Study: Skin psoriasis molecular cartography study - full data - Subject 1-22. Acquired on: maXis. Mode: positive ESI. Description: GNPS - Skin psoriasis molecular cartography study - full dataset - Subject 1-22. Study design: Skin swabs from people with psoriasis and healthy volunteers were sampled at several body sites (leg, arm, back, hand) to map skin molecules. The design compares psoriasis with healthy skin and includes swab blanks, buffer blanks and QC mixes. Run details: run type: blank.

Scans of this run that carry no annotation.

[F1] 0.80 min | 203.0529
100.0764:0.067, 127.1004:0.086, 139.0709:0.059, 140.1017:0.060, 145.0548:0.075, 146.1236:0.070, 167.0727:0.077, 175.0877:0.074, 184.1297:0.071, 185.0831:0.092, 186.0803:0.065, 186.1142:0.105, 188.0717:0.101, 203.0522:1.000

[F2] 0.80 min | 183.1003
85.0275:0.253, 97.9681:0.131, 112.0626:0.127, 115.0040:0.106, 123.0798:0.252, 136.0415:0.147, 141.9587:0.074, 163.9413:0.129, 165.0562:0.105, 165.0917:0.095, 165.9670:0.104, 166.0826:0.138, 179.9812:0.093, 183.1038:1.000

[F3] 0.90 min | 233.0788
109.1048:0.050, 113.0641:0.050, 133.0621:0.077, 141.0642:0.044, 152.1122:0.059, 159.1042:0.057, 171.0095:0.073, 175.1149:0.051, 181.0872:0.147, 187.1411:0.072, 199.0906:0.073, 215.1267:0.055, 217.1098:0.161, 233.0774:1.000

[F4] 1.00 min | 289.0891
119.0847:0.059, 139.0393:0.129, 165.1311:0.068, 189.0523:0.063, 217.0813:0.053, 224.0964:0.088, 230.0954:0.051, 231.0862:0.087, 236.0952:0.057, 245.0276:0.067, 254.1469:0.055, 271.0083:0.063, 287.1617:0.072, 289.0905:1.000

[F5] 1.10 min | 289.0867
115.0889:0.063, 123.0479:0.065, 144.1038:0.063, 149.0954:0.054, 150.0614:0.058, 151.0393:0.057, 165.0496:0.061, 192.9779:0.063, 203.0666:0.097, 230.0876:0.056, 231.0853:0.070, 247.0846:0.055, 287.2011:0.104, 289.0880:1.000

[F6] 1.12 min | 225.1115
109.0956:0.084, 114.0916:0.141, 136.0761:0.084, 143.1063:0.081, 147.1242:0.102, 189.1258:0.076, 191.1236:0.086, 207.0622:0.081, 207.1043:0.150, 207.1337:0.157, 207.1761:0.101, 208.0996:0.107, 209.1578:0.100, 225.1097:1.000

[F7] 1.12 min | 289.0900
113.0574:0.060, 166.1268:0.069, 207.0193:0.068, 219.0613:0.067, 221.0428:0.073, 227.0191:0.062, 230.0802:0.062, 249.0988:0.073, 251.0440:0.067, 270.1787:0.057, 273.1365:0.059, 287.1476:0.069, 287.2063:0.076, 289.0877:1.000

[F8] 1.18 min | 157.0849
83.0477:0.103, 86.0950:0.071, 95.0490:0.117, 97.0641:0.087, 97.1028:0.097, 111.0844:0.110, 121.1003:0.101, 125.0269:0.131, 137.9702:0.080, 138.1034:0.098, 139.0792:0.260, 141.0568:0.145, 141.0893:0.163, 157.0845:1.000

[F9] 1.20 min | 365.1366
99.0783:0.172, 183.1004:0.131, 184.1054:0.124, 205.0784:0.113, 207.0616:0.214, 209.0764:0.173, 230.1340:0.141, 263.0811:0.132, 278.1317:0.102, 300.1084:0.119, 339.0233:0.110, 346.1701:0.128, 349.2531:0.118, 365.1410:1.000

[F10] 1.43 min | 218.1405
91.0362:0.101, 131.0874:0.109, 139.0806:0.125, 141.0900:0.094, 153.0564:0.114, 155.0732:0.132, 173.1349:0.117, 183.1026:1.000, 183.1463:0.095, 184.1065:0.147, 185.0758:0.181, 201.1092:0.202, 203.0913:0.124, 218.1419:0.094

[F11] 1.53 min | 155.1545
95.0855:0.038, 96.0508:0.041, 96.0970:0.039, 97.0636:0.049, 109.0997:0.035, 111.0467:0.066, 111.0796:0.039, 112.0743:0.044, 136.0838:0.037, 136.9521:0.059, 137.0573:0.099, 137.0956:0.057, 145.0396:0.044, 155.1551:1.000

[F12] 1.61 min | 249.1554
99.0449:0.054, 115.1088:0.078, 116.1102:0.055, 129.0049:0.071, 147.0641:0.069, 154.0878:0.054, 171.0522:0.081, 177.0493:0.062, 189.0097:0.071, 192.0727:0.057, 213.1170:0.063, 213.1684:0.054, 223.0951:0.069, 249.1573:1.000

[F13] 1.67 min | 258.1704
97.0660:0.042, 114.0925:0.047, 142.0938:0.044, 143.1043:0.045, 171.1178:0.045, 179.1165:0.044, 181.1173:0.043, 193.0872:0.051, 197.0853:0.040, 221.0773:0.058, 223.0979:0.067, 231.0174:0.045, 239.0954:0.043, 258.1683:1.000

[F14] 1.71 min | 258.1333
109.0628:0.074, 123.0797:0.056, 125.0826:0.067, 137.0530:0.059, 169.0806:0.061, 177.0877:0.059, 183.0691:0.068, 199.1077:0.078, 207.1415:0.065, 225.1179:0.057, 231.0131:0.060, 239.0817:0.074, 242.1138:0.057, 258.1333:1.000

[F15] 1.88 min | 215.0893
110.0673:0.062, 125.0983:0.086, 139.0926:0.080, 157.0895:0.113, 165.0615:0.069, 169.0849:0.068, 179.0347:0.105, 179.1037:0.066, 181.0817:0.261, 181.1214:0.058, 195.0738:0.119, 197.0820:0.137, 199.0863:0.077, 215.0867:1.000

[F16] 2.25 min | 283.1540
101.0569:0.110, 163.0937:0.169, 165.0777:0.113, 182.0621:0.110, 185.0822:0.123, 209.1028:0.112, 249.1566:0.114, 265.1024:0.108, 265.1381:0.184, 267.0980:0.107, 267.1413:0.216, 281.1026:0.105, 281.1652:0.125, 283.1507:1.000

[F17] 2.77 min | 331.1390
149.0592:0.535, 163.0733:0.048, 211.0743:0.108, 237.0906:0.065, 249.0911:0.044, 253.0869:0.074, 259.1158:0.060, 277.1238:0.159, 278.1249:0.046, 295.1358:0.139, 297.1666:0.049, 313.1374:0.095, 315.1473:0.042, 331.1358:1.000

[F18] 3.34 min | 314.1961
105.0353:0.049, 107.0484:1.000, 121.0639:0.053, 133.0640:0.726, 134.0680:0.075, 149.0590:0.416, 177.0907:0.105, 191.1066:0.190, 210.1481:0.052, 211.0785:0.042, 237.0892:0.056, 279.1417:0.045, 297.1485:0.258, 314.1960:0.574

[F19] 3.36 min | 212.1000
105.0335:0.331, 106.0369:0.031, 149.0595:1.000, 150.0629:0.120

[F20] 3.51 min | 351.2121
103.0733:0.043, 117.0887:0.058, 161.1150:0.037, 167.0714:0.021, 175.1371:0.041, 179.1057:0.023, 203.1190:0.027, 219.1574:0.026, 235.0946:0.038, 315.1850:0.036, 333.2036:0.044, 349.1598:0.044, 349.1927:0.086, 351.2144:1.000

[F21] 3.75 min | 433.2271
107.0488:0.428, 131.0489:0.273, 133.0642:0.083, 173.0598:0.078, 173.0962:0.068, 187.1105:0.244, 203.0694:0.151, 213.1265:0.095, 307.1697:1.000, 308.1721:0.251, 349.1811:0.290, 361.1804:0.306, 362.1831:0.089, 379.1931:0.125

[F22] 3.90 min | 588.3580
103.0402:0.134, 103.0735:0.022, 133.0862:0.081, 143.1095:0.038, 175.1328:0.041, 177.1087:0.026, 191.0893:0.036, 233.1745:0.026, 235.1226:0.034, 473.2581:0.037, 513.2921:0.026, 571.3332:0.069, 573.3881:0.058, 588.3582:1.000

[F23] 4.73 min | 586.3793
99.0805:0.039, 103.0377:0.088, 117.0913:0.106, 157.1216:0.243, 175.1321:0.122, 215.1660:0.052, 233.1780:0.081, 291.2192:0.046, 297.1571:0.053, 355.1954:0.045, 413.2293:0.033, 569.3442:0.067, 584.3336:0.034, 586.3793:1.000

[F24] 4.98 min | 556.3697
99.0798:0.086, 103.0391:0.070, 115.0753:0.098, 117.0902:0.289, 131.0703:0.354, 157.1222:0.307, 175.1323:0.232, 189.1144:0.080, 215.1647:0.157, 233.1725:0.148, 291.2162:0.067, 539.3380:0.064, 541.3953:0.333, 556.3695:1.000

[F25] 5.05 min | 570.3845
117.0907:0.074, 131.0702:0.475, 132.0736:0.058, 189.1116:0.170, 227.1280:0.052, 231.1546:0.035, 247.1556:0.132, 305.1980:0.065, 553.3560:0.056, 555.3705:0.058, 567.3064:0.042, 567.3489:0.044, 568.3148:0.053, 570.3839:1.000

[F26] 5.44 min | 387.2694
121.0987:0.036, 125.0953:0.091, 153.0935:0.066, 167.1074:0.039, 189.1099:0.083, 212.1202:0.034, 213.1100:0.044, 227.1259:0.065, 235.1413:0.035, 369.2274:0.144, 385.2208:0.139, 385.2576:0.044, 385.3054:0.038, 387.2713:1.000

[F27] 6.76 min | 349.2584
81.0746:0.060, 87.0449:0.077, 99.0779:0.064, 100.0831:0.165, 117.0927:1.000, 151.0995:0.073, 157.1250:0.161, 171.0984:0.076, 175.1330:0.659, 176.1344:0.103, 193.1601:0.062, 233.1746:0.180, 234.1801:0.086, 309.2274:0.081

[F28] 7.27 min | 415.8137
81.0310:0.092, 99.0804:0.637, 115.0745:0.172, 117.0908:0.801, 157.1223:1.000, 158.1242:0.091, 159.1324:0.059, 175.1334:0.698, 215.1653:0.197, 233.1755:0.524, 234.1815:0.067, 251.1830:0.060, 291.2176:0.140, 349.2616:0.100

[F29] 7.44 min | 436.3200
99.0797:0.433, 101.0962:0.048, 115.0758:0.208, 117.0903:1.000, 135.1030:0.045, 157.1221:0.388, 158.1255:0.037, 175.1326:0.647, 215.1606:0.035, 233.1742:0.458, 234.1772:0.034, 291.2170:0.105, 349.2558:0.042, 367.2679:0.040

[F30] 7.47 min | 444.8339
81.0305:0.104, 99.0801:0.649, 101.0955:0.108, 115.0754:0.224, 117.0906:0.823, 157.1222:1.000, 158.1252:0.094, 175.1326:0.662, 176.1373:0.072, 215.1638:0.267, 233.1746:0.412, 273.2058:0.080, 291.2170:0.155, 349.2587:0.085

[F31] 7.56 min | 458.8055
81.0309:0.073, 99.0805:0.163, 100.0824:0.055, 115.0752:0.061, 116.0782:0.044, 117.0910:0.068, 157.1223:0.304, 175.1303:0.036, 206.1398:0.073, 215.1676:0.049, 331.2537:0.038, 421.3390:0.039, 457.2995:0.053, 458.8039:1.000

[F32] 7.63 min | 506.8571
81.0310:0.173, 99.0797:0.522, 101.0952:0.103, 115.0748:0.159, 117.0910:0.327, 157.1222:1.000, 175.1340:0.157, 206.1379:0.196, 215.1633:0.242, 233.1776:0.177, 235.1615:0.122, 264.1783:0.104, 429.2784:0.123, 506.8600:0.095

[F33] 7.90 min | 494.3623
99.0799:0.477, 101.0954:0.088, 115.0747:0.229, 117.0906:1.000, 118.0947:0.072, 157.1219:0.621, 158.1254:0.047, 175.1327:0.693, 176.1367:0.072, 215.1639:0.069, 233.1753:0.372, 234.1765:0.068, 291.2163:0.104, 349.2574:0.066
